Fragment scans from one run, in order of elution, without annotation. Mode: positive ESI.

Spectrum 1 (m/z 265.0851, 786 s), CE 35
mass	172.1013	230.1331	247.2052	247.9907
Height	2	29	40	100

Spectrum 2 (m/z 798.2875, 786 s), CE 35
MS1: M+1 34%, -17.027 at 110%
mass	467.7994	533.9805	590.4648	648.7632	673.6289	732.0175	738.5844	751.6288	753.7059	769.7570
Height	100	51	55	52	69	55	40	35	66	42

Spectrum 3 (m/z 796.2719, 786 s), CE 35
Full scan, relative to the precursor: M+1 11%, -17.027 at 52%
mass	338.3631	354.8397	364.7162	445.4456	459.2987	514.5233	628.7259	737.3687	758.8019	760.1334
Height	33	30	70	24	35	46	65	18	55	100

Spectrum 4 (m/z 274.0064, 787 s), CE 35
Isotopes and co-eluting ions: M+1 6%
mass	145.0094	185.9421	203.9385	204.9376	227.9900	232.9708	246.0973	250.8302	256.0622
Height	13	18	2	4	74	100	3	23	55

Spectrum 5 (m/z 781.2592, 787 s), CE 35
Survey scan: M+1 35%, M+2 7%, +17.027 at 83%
mass	492.3669	570.7684	591.1412	614.5225	651.2557	652.9852	693.2807	697.4775	751.4026	772.4416
Height	27	20	23	56	18	26	12	100	73	41

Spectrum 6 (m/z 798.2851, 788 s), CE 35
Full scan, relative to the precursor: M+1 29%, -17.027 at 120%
mass	490.4207	508.9239	516.7336	609.4244	629.8474	648.9286	650.9280	751.9542	780.3989	788.6164
Height	24	31	23	33	57	100	46	47	24	21

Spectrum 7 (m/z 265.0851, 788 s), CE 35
mass	172.0061	230.0550	247.2345	247.9970	249.1161
Height	3	28	42	100	3

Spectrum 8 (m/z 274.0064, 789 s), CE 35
mass	144.9431	185.8793	201.1516	205.0545	215.0482	228.0076	229.9478	232.9561	250.8508	255.9995
Height	8	16	2	2	2	67	3	100	23	46

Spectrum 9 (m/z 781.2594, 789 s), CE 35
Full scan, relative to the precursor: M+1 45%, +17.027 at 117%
mass	432.8159	475.1143	588.8168	666.5759	697.5499	702.5320	716.3381	744.7679	750.0477	762.8957
Height	68	31	100	88	28	30	30	70	82	76

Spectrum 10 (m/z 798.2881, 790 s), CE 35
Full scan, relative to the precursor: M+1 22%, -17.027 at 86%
mass	263.9060	497.5759	572.9533	585.1664	590.8727	627.6675	628.8130	725.3655	763.5052	774.4172
Height	41	46	68	40	23	38	55	69	37	100

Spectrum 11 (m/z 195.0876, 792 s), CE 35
mass	89.0922	138.0896	177.1803
Height	3	100	6

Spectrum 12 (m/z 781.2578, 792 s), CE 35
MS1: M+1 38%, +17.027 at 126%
mass	594.1035	626.6072	636.3068	651.3941	658.5396	697.4598	698.2368	703.5499	736.3486	762.1450
Height	32	64	100	36	46	34	41	59	37	38

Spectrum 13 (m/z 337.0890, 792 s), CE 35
mass	129.1181	157.0189	229.0193	246.9780	319.0954
Height	6	35	4	100	4

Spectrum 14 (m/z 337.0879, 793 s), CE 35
mass	129.0522	157.1169	229.1637	246.9824	318.9928
Height	7	38	5	100	5

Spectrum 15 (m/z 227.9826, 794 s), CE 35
mass	166.1458	179.9681	182.1089	184.0160	186.8935	205.0931	207.0097	209.9918	211.0998	216.0480
Height	8	21	16	21	100	18	49	18	7	18

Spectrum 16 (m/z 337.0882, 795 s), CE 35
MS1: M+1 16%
mass	129.1600	157.0793	229.1124	246.9303	318.9988
Height	7	40	4	100	5

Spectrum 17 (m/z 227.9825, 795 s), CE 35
mass	166.1137	180.0081	182.1813	184.1142	186.9693	205.1482	207.1451	209.9592	211.9877	218.8162
Height	9	26	22	29	100	37	20	18	6	7

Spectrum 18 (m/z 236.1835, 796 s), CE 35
mass	166.0887	221.1511
Height	100	3

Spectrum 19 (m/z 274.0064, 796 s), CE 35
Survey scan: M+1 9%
mass	145.0005	182.1263	184.1444	185.9379	186.9559	227.9629	232.9940	245.9020	250.8022	255.9351
Height	10	3	3	25	19	81	100	2	20	67

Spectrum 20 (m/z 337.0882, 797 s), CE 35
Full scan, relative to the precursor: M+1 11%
mass	129.1381	157.0403	229.0778	246.9662	319.0085
Height	7	36	3	100	4

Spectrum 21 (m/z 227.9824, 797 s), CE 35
mass	102.0796	166.1650	180.0917	182.0951	184.0379	186.9803	199.9868	205.0131	207.0711	210.0859
Height	11	9	28	28	31	100	8	31	8	15

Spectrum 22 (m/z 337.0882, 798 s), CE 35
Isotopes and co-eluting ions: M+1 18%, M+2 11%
mass	129.1248	157.1066	229.0829	246.9247	319.0070
Height	8	41	3	100	4

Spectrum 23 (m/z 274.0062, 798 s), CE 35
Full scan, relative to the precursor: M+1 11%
mass	144.9822	182.1703	184.0859	186.0583	187.1116	227.9160	232.9301	250.8904	255.9786	265.0980
Height	9	6	8	31	47	86	100	23	65	4

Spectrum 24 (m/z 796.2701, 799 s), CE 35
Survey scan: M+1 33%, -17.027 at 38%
mass	455.0207	509.3715	658.2410	678.0639	680.3195	734.1905	759.9299	761.0857	761.9553	778.6515
Height	47	50	22	23	26	24	100	37	42	71

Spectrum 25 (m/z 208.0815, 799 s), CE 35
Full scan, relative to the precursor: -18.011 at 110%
mass	138.0821	152.1098	164.1356	167.0437	190.2245	191.1714	192.0535	193.0489	193.9860	199.8492
Height	68	24	14	55	41	19	100	15	31	16

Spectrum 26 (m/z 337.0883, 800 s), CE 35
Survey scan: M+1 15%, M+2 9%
mass	129.0845	157.1360	229.1187	246.9724	318.9487
Height	7	37	4	100	5

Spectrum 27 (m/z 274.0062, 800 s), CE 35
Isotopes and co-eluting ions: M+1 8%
mass	145.0325	182.1440	186.0536	187.1258	228.0448	230.0866	232.8447	245.9908	250.9094	255.9173
Height	7	7	38	59	86	7	100	7	21	70

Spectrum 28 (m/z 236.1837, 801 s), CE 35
mass	87.1016	151.1318	166.1239	221.1349
Height	41	11	100	4

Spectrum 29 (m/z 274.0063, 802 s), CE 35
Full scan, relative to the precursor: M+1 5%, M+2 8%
mass	139.0923	145.1069	182.0443	185.9736	187.1252	227.9433	230.0534	232.9203	250.9400	255.8925
Height	8	14	15	41	77	88	16	100	20	89

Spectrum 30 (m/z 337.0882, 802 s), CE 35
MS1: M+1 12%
mass	129.0926	157.0209	229.0913	247.0037	318.9503
Height	6	37	3	100	4

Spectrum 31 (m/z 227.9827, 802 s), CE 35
mass	110.1064	166.0833	179.9212	182.0961	184.0946	186.8684	198.1916	200.2012	205.0368	218.9372
Height	30	11	5	33	48	100	4	5	7	5

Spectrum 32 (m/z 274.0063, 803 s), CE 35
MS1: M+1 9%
mass	139.0443	144.8436	185.9250	187.0156	227.9522	230.1004	232.9893	246.2747	250.9604	255.9836
Height	9	9	32	44	86	16	100	13	15	81

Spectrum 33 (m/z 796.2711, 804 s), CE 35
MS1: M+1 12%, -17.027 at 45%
mass	397.0164	494.0936	496.5245	571.1462	628.2354	682.6874	759.3260	760.4708	773.6025	777.6761
Height	31	25	34	55	100	22	36	97	31	19

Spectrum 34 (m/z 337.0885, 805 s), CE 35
mass	129.1403	157.0028	229.0185	246.9927	262.1074	319.0393	320.9716
Height	6	35	4	100	3	7	4

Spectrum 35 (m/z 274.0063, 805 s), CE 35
mass	187.0462	201.2201	227.9859	230.1089	232.8721	246.0676	248.0536	250.8417	255.1427	256.0391
Height	25	18	86	12	100	17	12	27	18	96

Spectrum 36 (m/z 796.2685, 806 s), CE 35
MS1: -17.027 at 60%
mass	306.9025	347.0847	396.9092	495.9361	628.6982	664.4451	678.6622	760.3129	778.3113	791.9662
Height	38	24	18	50	100	24	27	97	32	39

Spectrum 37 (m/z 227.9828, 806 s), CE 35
mass	130.0179	165.9358	182.0726	184.1121	186.8772	199.9089	204.9563	207.1883	210.0650	219.0239
Height	4	7	12	5	100	3	6	4	12	5

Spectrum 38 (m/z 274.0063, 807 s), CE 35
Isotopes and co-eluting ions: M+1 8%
mass	144.9563	185.9319	187.0983	228.0628	230.1416	232.8904	246.1348	246.7978	250.9220	256.1511
Height	11	28	29	71	24	100	17	10	13	88

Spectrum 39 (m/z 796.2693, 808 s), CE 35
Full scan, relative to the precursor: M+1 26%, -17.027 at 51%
mass	364.7396	400.9998	425.1595	436.7108	445.9401	585.5823	628.6534	731.8467	759.9067	777.3725
Height	60	54	51	41	44	49	100	35	38	57

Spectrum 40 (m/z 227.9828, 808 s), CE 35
mass	111.9818	116.1505	166.1487	182.0653	184.0662	186.9517	205.0095	209.0546	209.9989	218.8209
Height	2	4	8	11	4	100	5	3	10	6

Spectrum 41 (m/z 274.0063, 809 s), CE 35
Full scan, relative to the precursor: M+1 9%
mass	186.1227	187.1258	202.1286	215.0151	228.0231	230.1561	233.0498	246.0779	255.2216	256.1383
Height	39	22	18	19	86	26	73	25	59	100

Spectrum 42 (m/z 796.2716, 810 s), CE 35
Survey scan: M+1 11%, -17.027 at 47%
mass	421.2072	496.5507	626.7111	628.4424	648.6938	663.9444	718.9305	724.6306	752.3512	760.1214
Height	31	15	13	27	36	19	32	18	12	100

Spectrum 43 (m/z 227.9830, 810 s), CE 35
mass	88.1117	112.0241	166.1037	182.0478	184.1566	186.9897	204.8702	209.9907	211.0920	212.0918
Height	3	4	7	8	6	100	4	12	4	4

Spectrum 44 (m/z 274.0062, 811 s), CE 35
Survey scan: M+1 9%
mass	187.0416	227.9806	230.1293	233.1108	242.1360	246.8767	247.9796	256.0243	257.0033	259.1794
Height	15	52	11	66	17	13	16	100	10	11

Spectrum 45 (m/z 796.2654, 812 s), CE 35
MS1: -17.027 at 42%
mass	420.7930	460.8529	496.4774	558.0876	628.7379	646.5901	673.1019	760.1866	763.0485	765.3021
Height	42	43	54	43	48	31	84	50	100	34

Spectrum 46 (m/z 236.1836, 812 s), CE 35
mass	151.0943	166.1106	221.1389
Height	9	100	3

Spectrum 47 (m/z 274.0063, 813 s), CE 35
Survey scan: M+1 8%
mass	149.0393	184.1975	186.1313	222.2224	228.0099	230.0193	232.9101	238.2335	246.1497	265.2530
Height	10	8	21	26	59	23	100	10	17	9

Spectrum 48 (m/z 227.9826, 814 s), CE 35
mass	88.0901	165.9604	181.9791	183.9397	186.9281	204.9643	206.9121	209.0966	210.0647
Height	3	5	10	2	100	6	3	3	9

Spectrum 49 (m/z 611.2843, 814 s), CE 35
mass	195.1264	366.2114	397.2310	398.2688	399.2947	437.1785	448.2249	449.2204	450.2086	578.3063
Height	13	14	45	100	17	11	41	96	17	30

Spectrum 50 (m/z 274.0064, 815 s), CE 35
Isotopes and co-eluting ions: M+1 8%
mass	186.9531	222.2184	228.0183	230.0833	233.0435	233.9902	246.0746	250.9734	256.0963	258.8896
Height	34	37	78	30	81	20	20	20	100	20

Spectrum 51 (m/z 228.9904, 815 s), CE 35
mass	88.0904	102.0063	167.0560	183.0441	187.1737	188.0779	193.0910	208.0618	211.0324	213.0599
Height	10	12	13	26	13	35	11	9	100	9

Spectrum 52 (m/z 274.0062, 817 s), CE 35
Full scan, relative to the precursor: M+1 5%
mass	171.9494	181.9461	186.0763	202.2172	227.9711	230.1836	232.8819	246.0343	255.8776	256.7618
Height	12	12	16	17	42	44	100	16	71	19

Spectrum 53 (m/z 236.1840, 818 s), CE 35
mass	151.0762	166.1139	221.1414
Height	8	100	4

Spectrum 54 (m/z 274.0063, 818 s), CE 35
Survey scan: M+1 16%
mass	172.0204	185.8994	187.0852	210.0650	215.9151	227.9637	232.2090	232.9329	255.2816	256.1579
Height	28	22	22	22	29	100	44	76	31	69

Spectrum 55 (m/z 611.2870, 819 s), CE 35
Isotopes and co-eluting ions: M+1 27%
mass	195.1417	366.2084	397.2048	398.2637	399.3548	437.1315	448.1901	449.2266	450.2873	578.2010
Height	14	11	42	100	15	13	41	92	18	35

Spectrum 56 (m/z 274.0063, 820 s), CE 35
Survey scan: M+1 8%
mass	172.0731	203.7760	216.0104	222.8291	227.9779	230.9182	232.9507	246.0941	256.0792	265.1698
Height	55	24	40	26	53	25	100	29	95	32

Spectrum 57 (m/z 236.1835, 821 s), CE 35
mass	86.1052	166.1295	221.1306
Height	65	100	4

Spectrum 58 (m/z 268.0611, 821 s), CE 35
mass	202.0683	204.0134	223.1065	227.0816	240.0219	249.2934	250.0437	251.0576	252.0154	252.9362
Height	14	17	20	74	48	12	48	29	73	100

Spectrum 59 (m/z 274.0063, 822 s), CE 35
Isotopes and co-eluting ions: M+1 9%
mass	171.9446	203.2020	215.8542	217.1820	228.0428	229.8408	232.9682	246.0181	255.1812	255.9680
Height	88	29	79	72	52	45	63	43	57	100

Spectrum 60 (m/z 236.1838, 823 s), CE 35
mass	151.1251	166.0891	221.1308
Height	9	100	3

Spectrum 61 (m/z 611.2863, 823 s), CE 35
mass	195.0962	366.2300	397.2363	398.2388	399.2159	437.1946	448.1534	449.1843	450.2161	578.2969
Height	15	14	41	100	23	12	44	94	29	33

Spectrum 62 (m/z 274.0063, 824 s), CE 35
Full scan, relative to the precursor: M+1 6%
mass	172.1371	216.0387	227.9903	229.1239	232.2911	233.0089	245.9025	256.1232	265.0221	265.9932
Height	39	49	31	37	31	71	27	100	25	24

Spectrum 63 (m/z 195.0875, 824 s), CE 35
mass	133.0987	138.0717	177.1556	186.2157
Height	3	100	5	3

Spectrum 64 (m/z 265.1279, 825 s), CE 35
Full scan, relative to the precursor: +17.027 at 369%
mass	191.0259	218.8934	221.1063	233.1938	236.9837	247.0028	248.9435	250.0663	251.1051	261.0052
Height	8	4	7	2	3	18	100	15	3	2

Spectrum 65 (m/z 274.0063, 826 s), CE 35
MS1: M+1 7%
mass	172.1248	201.1686	202.0612	216.0206	227.9517	233.1620	246.1314	255.2352	256.0906	257.0916
Height	69	24	24	33	56	62	44	79	100	25

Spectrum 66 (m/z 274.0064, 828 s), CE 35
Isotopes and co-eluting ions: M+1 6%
mass	172.0833	189.1069	216.0818	217.2402	228.0417	230.0123	232.9964	245.9829	256.1360	257.8858
Height	22	20	32	39	50	21	50	62	100	21

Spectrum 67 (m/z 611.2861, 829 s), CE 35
mass	195.0799	366.1877	397.2154	398.2151	399.2061	437.1934	448.2040	449.1846	450.3074	578.2924
Height	12	11	41	99	17	13	43	100	18	31

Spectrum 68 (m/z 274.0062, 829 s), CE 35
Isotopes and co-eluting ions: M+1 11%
mass	172.0271	186.1395	189.1609	217.1794	227.9434	229.9773	233.1310	233.9627	245.9999	256.1939
Height	41	28	30	38	52	19	39	21	40	100

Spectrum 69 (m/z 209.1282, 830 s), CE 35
mass	153.0899	157.0561	163.0953	168.0681	180.8940	191.0137	192.1589	193.0105	194.0482	199.8585
Height	3	3	5	4	9	64	10	100	3	5

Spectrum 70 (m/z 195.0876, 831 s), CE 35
mass	89.0994	138.0724	154.0356	177.1160
Height	3	100	2	4

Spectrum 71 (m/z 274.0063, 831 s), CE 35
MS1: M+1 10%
mass	172.0591	228.1511	230.1845	232.8607	233.9210	246.0474	255.3164	256.1281	257.0797	259.0619
Height	27	36	43	66	32	25	47	100	41	27

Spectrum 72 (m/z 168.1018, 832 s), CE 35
mass	151.1240
Height	100

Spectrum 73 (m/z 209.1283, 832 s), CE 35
mass	153.0535	163.1200	168.0696	180.1873	181.2208	188.2259	191.0665	192.0422	193.0166	195.1361
Height	2	4	2	3	4	4	45	5	100	2

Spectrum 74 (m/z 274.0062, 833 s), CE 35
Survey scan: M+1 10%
mass	149.1741	163.0663	217.1530	227.8801	229.9361	232.8775	245.2697	255.2844	256.0151	272.0596
Height	23	24	58	42	33	100	28	55	93	29

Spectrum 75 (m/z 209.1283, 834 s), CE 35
mass	153.1210	157.1174	163.1103	181.0960	191.0135	192.9605	194.1272	194.9279
Height	3	2	3	4	44	100	2	2

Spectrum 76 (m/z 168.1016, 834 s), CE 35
mass	151.0542
Height	100

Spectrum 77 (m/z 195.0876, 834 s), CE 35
mass	133.1032	138.0563	154.0317	177.1850
Height	4	100	2	3

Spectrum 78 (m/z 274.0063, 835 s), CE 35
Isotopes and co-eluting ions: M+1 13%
mass	172.0048	201.1387	227.9073	229.9858	232.8669	246.1579	248.0799	255.1159	256.0551	258.8771
Height	20	19	87	24	77	44	25	34	100	40

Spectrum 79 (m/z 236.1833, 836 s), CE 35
mass	151.1493	166.2000	221.1033
Height	9	100	5

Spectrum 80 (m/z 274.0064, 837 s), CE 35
mass	228.1313	229.9961	231.1852	232.2239	233.1258	234.0542	246.1165	255.9407	258.0121	264.7385
Height	17	14	10	15	33	22	39	100	10	12

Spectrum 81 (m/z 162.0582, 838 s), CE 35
mass	58.1909	116.0878	145.0083
Height	3	9	100

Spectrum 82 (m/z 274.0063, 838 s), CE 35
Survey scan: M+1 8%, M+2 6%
mass	200.9762	227.9557	230.0309	233.0631	234.0249	245.8091	255.1352	256.0900	257.1290	258.0085
Height	19	34	20	53	16	66	39	100	20	25

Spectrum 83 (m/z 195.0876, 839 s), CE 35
mass	138.0826	177.1976
Height	100	6

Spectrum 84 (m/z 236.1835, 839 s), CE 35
mass	151.0448	166.1248	221.1779
Height	9	100	3

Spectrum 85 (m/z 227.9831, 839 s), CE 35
mass	110.1008	167.1997	181.9018	184.1116	187.0132	204.9274	210.1183	211.0792	211.9679	219.2204
Height	6	3	16	8	100	4	28	10	9	5

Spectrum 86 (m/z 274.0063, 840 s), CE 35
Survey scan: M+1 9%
mass	228.0509	233.0124	234.0522	246.1560	255.2017	256.0551	257.2050	258.7271	265.7637	272.0914
Height	66	78	68	31	42	100	42	24	31	33

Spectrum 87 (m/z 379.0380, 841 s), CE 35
mass	309.9589	310.9691
Height	32	100

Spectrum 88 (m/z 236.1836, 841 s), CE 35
mass	151.1536	166.1413	221.1593
Height	8	100	4

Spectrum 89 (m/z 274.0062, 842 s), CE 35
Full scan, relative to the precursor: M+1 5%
mass	163.1978	200.9949	217.2526	228.1426	229.9984	232.9272	246.0387	256.1743	257.0975	265.7042
Height	24	35	30	67	28	65	24	100	67	21

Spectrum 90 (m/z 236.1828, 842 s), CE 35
mass	151.0841	166.1322	221.1982
Height	9	100	4

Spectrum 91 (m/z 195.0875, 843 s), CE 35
mass	133.1099	138.0388	154.0259	177.0952
Height	3	100	2	6

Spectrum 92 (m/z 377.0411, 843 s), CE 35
mass	307.9889	309.0057
Height	30	100

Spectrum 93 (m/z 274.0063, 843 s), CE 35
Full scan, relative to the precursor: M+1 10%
mass	177.2254	203.1372	217.2566	227.9972	232.7773	246.0273	251.8560	256.1334	257.1505	259.0630
Height	26	23	38	42	100	42	24	87	71	27

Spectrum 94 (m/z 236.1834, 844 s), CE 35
mass	151.1142	166.0943	221.1983
Height	9	100	3

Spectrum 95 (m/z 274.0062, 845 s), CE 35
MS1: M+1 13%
mass	185.0132	217.2359	228.1079	229.9305	233.0234	233.9876	246.0079	256.1339	257.0911	259.0016
Height	35	24	55	50	85	21	66	100	39	26

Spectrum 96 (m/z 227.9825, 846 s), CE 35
mass	155.9933	165.2027	166.1595	182.0756	184.0254	186.9226	200.0617	205.0333	210.1181
Height	3	2	7	9	3	100	5	4	25

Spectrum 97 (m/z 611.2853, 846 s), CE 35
mass	195.1136	369.2250	397.2103	398.2450	399.2556	437.1849	448.1622	449.1832	450.2060	578.3305
Height	13	12	41	89	20	12	42	100	23	29

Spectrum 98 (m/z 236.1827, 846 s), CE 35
mass	151.0629	166.1711	221.0993
Height	9	100	4

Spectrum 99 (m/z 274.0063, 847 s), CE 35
mass	202.0656	228.0707	230.0533	233.1317	233.8986	241.7397	251.0054	255.1755	256.1294	265.9449
Height	17	48	42	68	16	17	12	16	100	17

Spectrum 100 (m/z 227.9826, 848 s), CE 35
mass	95.0993	166.1058	175.1497	182.0286	186.9843	200.1086	205.0603	210.0753	210.8722	211.9039
Height	4	6	4	19	100	8	8	27	5	4

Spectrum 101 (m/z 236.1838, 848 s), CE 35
mass	151.1030	166.1004	221.1773
Height	9	100	5

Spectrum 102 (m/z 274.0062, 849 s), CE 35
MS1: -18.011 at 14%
mass	187.1921	191.0799	217.2251	228.1162	229.9909	231.2244	233.1242	246.1210	256.0357	265.1614
Height	20	30	21	35	19	15	29	51	100	20

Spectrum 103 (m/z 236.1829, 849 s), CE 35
mass	151.1244	166.0656	221.0905
Height	11	100	4

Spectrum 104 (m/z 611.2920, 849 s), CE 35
mass	195.1359	366.2297	397.2404	398.2531	399.2706	437.1406	448.1776	449.2241	450.2192	578.2737
Height	13	11	42	93	15	13	41	100	17	33

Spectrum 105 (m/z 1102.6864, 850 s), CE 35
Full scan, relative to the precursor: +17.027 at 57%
mass	339.2921	485.2434	486.1969	647.3234	648.2842	665.2644	666.3751	1044.6497	1084.1458	1084.7512
Height	13	28	18	29	28	91	100	17	21	30

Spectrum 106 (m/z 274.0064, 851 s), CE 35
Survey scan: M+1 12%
mass	228.0215	229.9355	232.9140	246.0996	250.9036	251.8209	256.2230	257.1142	265.1614	266.1526
Height	50	19	62	53	17	21	100	22	29	22

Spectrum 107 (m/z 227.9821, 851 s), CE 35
mass	144.1513	166.0862	181.9781	184.1054	187.0011	200.0421	204.9220	209.2475	210.0478	211.2239
Height	3	5	14	4	100	8	5	15	17	7

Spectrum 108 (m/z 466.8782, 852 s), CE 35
mass	251.1243	352.0381	374.0476	403.0486	409.3390	420.1156	420.9102	447.8288	449.0891	451.4651
Height	42	35	36	31	31	38	53	60	100	63

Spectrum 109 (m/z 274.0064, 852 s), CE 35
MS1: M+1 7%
mass	167.9171	200.9668	203.0654	228.1204	230.0832	230.9471	233.0878	234.0216	246.0305	256.1800
Height	16	24	19	30	19	17	40	20	25	100

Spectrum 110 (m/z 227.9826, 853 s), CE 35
mass	102.0958	155.8961	166.1237	181.9929	184.1192	186.9902	205.0343	209.2320	209.9669	211.2227
Height	3	2	5	9	4	100	5	2	11	2

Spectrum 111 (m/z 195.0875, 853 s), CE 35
mass	138.0749	153.9907	177.0755
Height	100	3	5

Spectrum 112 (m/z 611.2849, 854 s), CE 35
mass	195.0984	366.2504	397.2879	398.2787	399.2404	437.1840	448.2415	449.2604	450.2158	578.2242
Height	12	12	42	100	14	12	38	99	18	32

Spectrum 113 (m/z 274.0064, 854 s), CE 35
mass	157.1322	202.0964	217.1652	228.1664	229.2180	229.9084	232.8834	246.9385	255.8687	264.9819
Height	20	29	16	27	14	19	44	19	100	19

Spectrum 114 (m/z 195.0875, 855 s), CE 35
mass	89.1930	133.1975	138.0807	154.0537	177.1437
Height	3	4	100	2	4

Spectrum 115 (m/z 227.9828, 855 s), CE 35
mass	166.0425	181.9990	184.0128	186.9151	200.1897	205.0570	209.0125	209.9906	211.2419	217.0960
Height	5	14	5	100	6	15	7	21	4	4

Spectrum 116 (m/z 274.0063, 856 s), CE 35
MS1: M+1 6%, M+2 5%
mass	157.1386	228.1832	229.9710	232.2083	232.9873	246.0258	256.1813	257.0131	258.9651	264.9755
Height	16	58	24	20	37	43	100	18	30	23

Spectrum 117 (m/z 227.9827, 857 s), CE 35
mass	166.1049	172.0829	181.9557	184.1124	186.8964	199.9191	205.0168	207.0420	210.1298	212.2640
Height	6	5	15	7	100	5	6	6	18	4

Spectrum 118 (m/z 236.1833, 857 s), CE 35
mass	86.1121	151.0355	166.1784	221.2099
Height	67	7	100	3

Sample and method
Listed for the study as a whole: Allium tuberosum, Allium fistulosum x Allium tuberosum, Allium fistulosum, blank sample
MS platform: LTQ-FT (Thermo Fisher Scientific)
Sample: tissue: leaf; cultivar: Nissatonegi; organism: Allium fistulosum
Data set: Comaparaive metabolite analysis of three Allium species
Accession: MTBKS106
